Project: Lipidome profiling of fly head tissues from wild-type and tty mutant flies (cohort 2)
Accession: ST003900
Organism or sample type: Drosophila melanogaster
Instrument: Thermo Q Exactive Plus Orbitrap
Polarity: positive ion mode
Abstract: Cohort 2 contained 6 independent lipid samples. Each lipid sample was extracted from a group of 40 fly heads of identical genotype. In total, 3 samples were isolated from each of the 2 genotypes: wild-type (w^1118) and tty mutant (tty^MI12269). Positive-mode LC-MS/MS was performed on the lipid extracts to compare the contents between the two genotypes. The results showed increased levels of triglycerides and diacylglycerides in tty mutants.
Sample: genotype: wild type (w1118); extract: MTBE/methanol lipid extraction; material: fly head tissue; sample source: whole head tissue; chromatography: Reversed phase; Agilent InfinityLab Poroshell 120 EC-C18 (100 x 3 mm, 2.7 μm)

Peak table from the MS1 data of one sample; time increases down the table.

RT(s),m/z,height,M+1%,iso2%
474,633.891,1.9e5,71,-
474,689.437,2.0e5,81,-
475,609.400,8.1e5,58,-
475,337.074,2.2e5,18,-
475,611.878,1.7e5,63,-
475,645.912,1.4e5,-,-
475,454.337,1.4e5,-,-
475,550.350,1.4e5,-,-
476,587.889,3.8e5,14,-
476,337.234,2.6e5,-,-
476,667.423,1.8e5,-,-
476,414.182,1.6e5,33,-
476,349.059,1.5e5,-,-
478,307.094,1.1e6,20,-
478,587.387,5.8e5,25,-
478,572.364,2.1e5,-,-
478,645.410,2.0e5,-,-
478,667.925,1.4e5,-,-
478,589.865,1.3e5,-,-
478,565.374,4.9e5,52,-
478,327.078,4.5e5,-,-
478,623.397,1.7e5,-,-
478,601.384,1.4e5,-,-
479,410.311,1.6e5,-,-
479,389.373,1.7e5,25,-
479,415.266,1.2e5,-,-
480,324.250,1.0e6,19,-
480,321.287,4.5e5,22,-
480,445.917,3.6e5,-,-
480,543.862,1.7e5,-,-
481,301.312,2.6e5,-,-
481,543.361,3.1e5,18,-
481,302.138,2.9e5,-,-
482,528.337,1.2e5,-,-
482,470.841,3.8e5,-,-
482,556.368,2.4e5,59,-
483,450.872,1.1e6,11,-
483,432.885,1.0e6,-,-
483,468.844,4.5e5,-,-
483,466.846,2.3e5,-,-
483,521.348,2.1e5,59,-
483,431.891,1.5e5,-,-
483,527.261,1.5e5,37,-
483,366.284,1.3e5,-,-
483,545.271,1.2e5,-,-
483,331.187,3.2e5,-,-
483,458.861,2.2e5,-,-
483,451.908,2.0e5,-,-
483,371.240,1.9e5,-,-
483,470.251,1.6e5,-,-
483,436.879,1.4e5,-,-
484,434.882,4.7e5,-,-
484,499.334,1.5e5,-,-
484,428.891,6.9e5,12,-
485,447.914,5.9e5,-,-
485,449.911,4.5e5,12,-
485,840.566,1.4e5,43,-
485,578.382,1.3e5,-,-
485,596.290,7.4e5,-,-
485,335.257,5.0e5,28,-
485,534.355,3.6e5,58,-
485,453.873,2.4e5,-,-
485,432.265,2.3e5,-,-
485,472.838,1.6e5,-,-
485,315.135,1.5e5,-,-
486,327.214,2.4e5,-,-
486,475.946,1.3e5,-,-
486,639.251,2.7e5,-,-
487,328.215,1.6e5,-,-
487,345.160,1.5e5,-,-
487,633.233,1.3e5,32,-
487,446.227,1.2e5,-,-
488,424.245,9.1e5,-,-
488,612.313,8.0e5,27,6
488,578.280,7.2e5,-,-
488,512.342,5.5e5,52,-
488,796.540,2.2e5,40,-
488,1006.651,1.8e5,64,-
488,597.293,1.7e5,-,-
488,523.274,1.6e5,-,-
488,322.258,1.4e5,-,-
488,708.285,1.3e5,-,-
488,544.254,1.9e5,-,-
488,307.076,1.6e5,-,-
488,491.332,1.3e5,-,-
489,425.248,2.0e5,-,-
489,579.282,1.5e5,-,-
490,361.183,8.7e5,14,-
490,378.323,3.6e5,52,-
490,962.624,3.5e5,51,18
490,502.255,1.4e5,-,-
490,457.255,1.2e5,-,-
490,490.329,6.7e5,47,-
490,381.109,6.3e5,-,-
490,468.316,6.1e5,60,-
490,752.514,4.1e5,40,-
490,488.274,3.9e5,-,-
490,416.242,3.7e5,-,-
490,707.281,3.0e5,-,-
490,504.319,2.2e5,-,-
490,574.185,2.1e5,-,-
490,454.292,1.7e5,-,-
491,918.598,5.1e5,46,17
491,558.213,3.6e5,32,-
491,447.138,2.4e5,24,-
491,377.316,1.9e5,-,-
491,485.323,1.7e5,40,-
491,339.214,1.5e5,-,-
491,548.345,1.3e5,-,-
491,468.389,1.4e5,-,-
492,564.230,6.8e5,29,6
492,586.212,2.0e5,-,-
492,310.235,1.9e5,-,-
492,382.112,1.3e5,-,-
492,372.310,7.2e5,23,-
492,593.269,7.0e5,-,-
492,708.488,6.5e5,40,10
492,388.211,5.6e5,25,-
492,329.316,3.6e5,21,-
492,615.251,1.6e5,-,-
492,487.230,1.4e5,-,-
492,463.341,1.3e5,-,-
492,333.203,1.3e5,-,-
493,421.222,1.9e5,-,-
493,318.300,1.2e5,-,-
494,874.572,6.6e5,53,-
494,879.527,1.8e5,-,-
494,446.303,6.1e5,49,-
494,589.211,2.6e5,-,-
494,594.272,2.4e5,-,-
494,380.336,1.6e5,-,-
494,372.241,1.5e5,-,-
494,519.252,1.3e5,-,-
495,460.293,3.2e5,28,-
495,834.577,2.1e5,44,-
495,424.791,2.0e5,-,-
495,317.208,1.7e5,26,-
495,465.249,1.6e5,-,-
495,528.373,1.4e5,57,-
495,424.362,1.3e5,-,-
495,336.310,2.3e5,21,-
495,426.305,1.3e5,-,-
495,832.551,1.2e5,-,-
495,580.195,1.2e5,-,-
496,664.462,9.6e5,-,-
496,830.546,8.5e5,-,-
496,611.192,7.1e5,36,7
496,676.315,4.4e5,38,-
496,321.251,4.4e5,-,-
496,357.260,3.5e5,17,-
496,400.389,2.8e5,-,-
496,690.331,2.6e5,47,-
496,835.501,2.3e5,-,-
496,607.240,1.8e5,21,-
496,443.204,1.7e5,-,-
496,387.377,1.3e5,-,-
496,335.165,1.2e5,-,-
496,821.601,1.2e5,-,-
496,669.417,1.1e5,-,-
496,325.234,1.9e5,23,-
497,386.373,5.0e5,-,-
497,831.549,4.0e5,-,-
497,665.465,3.4e5,-,-
497,416.267,3.0e5,26,-
497,506.360,1.6e5,60,-
497,844.048,1.4e5,-,-
497,402.778,1.3e5,-,-
497,330.209,1.1e5,-,-
498,518.248,4.8e5,-,-
498,424.290,4.8e5,-,-
498,787.523,4.3e5,-,-
498,790.551,3.3e5,-,-
498,820.598,2.4e5,-,-
498,606.237,5.3e5,-,-
499,352.305,4.3e5,-,-
499,301.177,1.7e5,-,-
499,843.546,1.8e5,56,-
500,742.493,1.0e6,44,-
500,776.572,4.1e5,55,-
500,791.475,3.3e5,46,-
500,505.253,3.1e5,-,-
500,422.326,2.7e5,-,-
500,507.271,2.5e5,-,-
500,402.277,2.4e5,-,-
500,821.533,2.3e5,47,-
500,748.452,2.1e5,-,-
500,625.391,1.8e5,-,-
500,800.523,1.6e5,-,-
500,788.525,1.3e5,-,-
500,836.504,1.2e5,-,-
500,950.660,1.2e5,-,-
500,786.519,1.1e6,-,-
500,483.271,1.1e6,25,-
500,465.260,4.8e5,27,-
500,378.357,3.5e5,-,-
500,335.278,1.8e5,-,-
500,419.316,1.8e5,48,-
500,447.250,1.6e5,-,-
500,791.554,1.4e5,-,-
500,578.416,1.4e5,-,-
500,784.496,1.3e5,87,-
502,777.507,4.1e5,-,-
502,800.021,2.9e5,-,-
502,822.035,1.9e5,-,-
502,484.347,1.4e5,-,-
502,541.277,1.2e5,-,-
503,598.328,9.1e5,36,-
503,612.344,5.5e5,41,-
503,747.448,4.9e5,-,-
503,732.545,4.4e5,-,-
503,746.525,4.3e5,39,-
503,581.365,3.0e5,-,-
503,630.191,2.9e5,-,-
503,762.483,1.5e5,73,-
503,704.426,1.5e5,-,-
503,397.303,1.4e5,-,-
503,329.208,1.3e5,-,-
503,539.359,1.2e5,-,-
503,528.250,7.2e5,-,-
503,755.493,5.1e5,-,-
503,702.498,4.8e5,-,-
503,524.349,1.4e5,70,-
504,339.250,2.9e5,-,-
504,309.282,2.5e5,-,-
504,334.295,1.2e5,-,-
505,529.253,2.9e5,-,-
505,906.634,2.1e5,67,-
505,513.230,1.8e5,-,-
505,315.195,1.2e5,-,-
505,492.308,8.7e5,-,-
505,326.377,8.2e5,25,-
505,711.467,5.7e5,-,-
505,703.422,4.3e5,-,-
505,537.339,4.2e5,-,-
505,862.608,3.2e5,-,-
505,354.276,3.1e5,-,-
505,673.448,2.0e5,-,-
505,778.510,1.8e5,-,-
505,660.400,1.7e5,-,-
505,628.425,1.5e5,-,-
505,582.368,1.3e5,-,-
506,561.281,1.9e5,-,-
506,740.470,1.5e5,-,-
506,757.971,1.2e5,-,-
506,514.290,2.6e5,36,-
506,642.270,2.3e5,-,-
506,718.457,1.9e5,47,-
506,747.979,1.5e5,-,-
506,335.125,1.5e5,-,-
506,744.499,1.1e5,-,-
507,654.441,6.2e5,-,-
507,659.396,4.3e5,-,-
507,755.995,4.1e5,49,-
507,778.008,3.5e5,-,-
507,392.263,3.0e5,-,-
507,576.201,2.8e5,-,-
507,799.520,2.7e5,-,-
507,733.549,2.5e5,-,-
507,893.419,2.2e5,-,-
507,440.321,1.7e5,-,-
507,652.418,1.7e5,-,-
507,863.611,1.7e5,-,-
507,713.945,1.4e5,101,-
507,698.467,9.2e5,43,-
507,450.332,9.0e5,17,-
507,500.370,8.1e5,26,-
507,644.493,6.8e5,-,-
507,725.349,6.2e5,47,-
507,658.472,5.9e5,44,-
507,689.454,5.8e5,-,-
507,421.232,5.6e5,22,-
507,733.480,5.1e5,88,-
507,433.234,4.6e5,28,-
507,688.519,4.6e5,40,-
507,711.969,4.3e5,65,-
507,629.422,4.3e5,45,-
507,581.298,4.3e5,-,-
507,746.426,3.2e5,-,-
507,635.248,2.9e5,-,-
507,738.462,2.8e5,-,-
507,368.292,2.7e5,-,-
507,765.399,2.2e5,59,-
507,545.329,1.8e5,-,-
507,651.222,1.6e5,-,-
507,381.256,1.5e5,-,-
507,481.180,1.5e5,-,-
507,631.195,1.5e5,-,-
507,725.465,1.2e5,-,-
507,453.260,1.2e5,-,-
507,692.434,1.2e5,-,-
508,641.266,6.7e5,-,-
508,487.188,5.6e5,26,-
508,324.216,2.5e5,-,-
508,313.143,2.1e5,-,-
508,584.399,1.8e5,-,-
508,630.405,1.7e5,-,-
508,481.171,1.7e5,-,-
508,696.444,2.0e5,-,-
509,655.445,2.4e5,-,-
509,674.431,2.1e5,-,-
509,366.263,9.5e5,-,-
509,466.210,5.5e5,14,-
509,661.355,4.8e5,42,-
509,689.956,4.6e5,51,-
509,464.348,3.4e5,-,-
509,420.295,2.8e5,-,-
509,615.370,2.7e5,39,-
509,819.585,2.6e5,-,-
509,615.450,2.2e5,-,-
509,1118.577,2.2e5,-,-
509,455.216,2.1e5,-,-
509,759.391,2.1e5,-,-
509,781.446,2.1e5,48,-
509,386.211,2.1e5,-,-
509,353.229,2.1e5,-,-
509,645.496,2.0e5,-,-
509,703.502,1.9e5,-,-
509,481.311,1.8e5,-,-
509,561.232,1.7e5,-,-
509,360.289,1.6e5,-,-
509,598.183,1.4e5,-,-
510,380.254,8.0e5,-,-
510,471.271,2.3e5,-,-
510,364.228,1.9e5,-,-
510,418.308,1.5e5,57,-
510,696.946,1.5e5,-,-
510,735.958,1.5e5,68,-
510,305.159,1.4e5,-,-
510,459.189,1.4e5,-,-
510,536.297,1.2e5,-,-
510,566.246,9.0e5,34,-
510,1140.558,1.6e5,-,-
510,652.919,1.2e5,-,-
511,367.266,2.5e5,-,-
511,383.144,1.8e5,-,-
511,371.326,1.6e5,-,-
511,373.234,1.4e5,-,-
511,718.959,1.3e5,-,-
511,589.355,1.2e5,-,-
511,619.402,1.2e5,-,-
511,407.282,6.5e5,12,-
511,480.308,6.0e5,-,-
511,818.582,6.0e5,-,-
511,450.261,5.8e5,40,-
511,614.446,5.7e5,-,-
511,493.312,5.4e5,27,-
511,399.329,5.3e5,-,-
511,560.228,5.2e5,-,-
511,667.441,4.8e5,72,-
511,775.559,4.3e5,-,-
511,601.470,2.1e5,-,-
511,1043.556,1.7e5,-,-
511,582.210,1.6e5,-,-
511,608.392,1.5e5,-,-
511,674.452,1.3e5,-,-
511,309.226,1.2e5,-,-
512,302.144,5.3e5,-,-
512,393.308,1.9e5,-,-
512,703.452,1.9e5,-,-
512,691.932,1.3e5,-,-
512,411.093,1.3e5,-,-
512,421.160,1.2e5,-,-
512,645.428,4.2e5,75,-
512,588.227,2.4e5,-,-
512,611.418,1.4e5,-,-
513,339.157,4.2e5,22,-
513,330.336,3.5e5,-,-
513,431.216,2.4e5,-,-
513,774.556,9.0e5,-,-
513,600.467,5.9e5,-,-
513,489.361,4.0e5,-,-
513,380.279,3.5e5,26,-
513,525.290,3.1e5,-,-
513,391.223,2.9e5,-,-
513,668.444,2.0e5,-,-
513,450.290,1.7e5,-,-
513,697.318,1.5e5,-,-
513,621.323,1.3e5,-,-
513,567.292,1.2e5,-,-
513,546.281,1.2e5,-,-
514,491.276,1.1e6,-,-
514,610.415,3.9e5,-,-
514,623.917,2.8e5,-,-
514,317.114,2.6e5,-,-
514,540.373,2.2e5,-,-
514,575.375,1.5e5,-,-
514,560.238,1.5e5,-,-
514,510.282,2.7e5,-,-
514,502.289,2.1e5,-,-
514,387.328,1.7e5,-,-
514,410.238,1.7e5,-,-
515,553.250,1.3e5,-,-
516,438.261,3.8e5,29,-
516,601.402,2.7e5,88,-
516,389.111,2.2e5,-,-
516,531.268,7.5e5,26,-
516,470.314,5.2e5,-,-
516,506.264,3.8e5,-,-
516,496.346,2.0e5,-,-
516,483.418,1.7e5,-,-
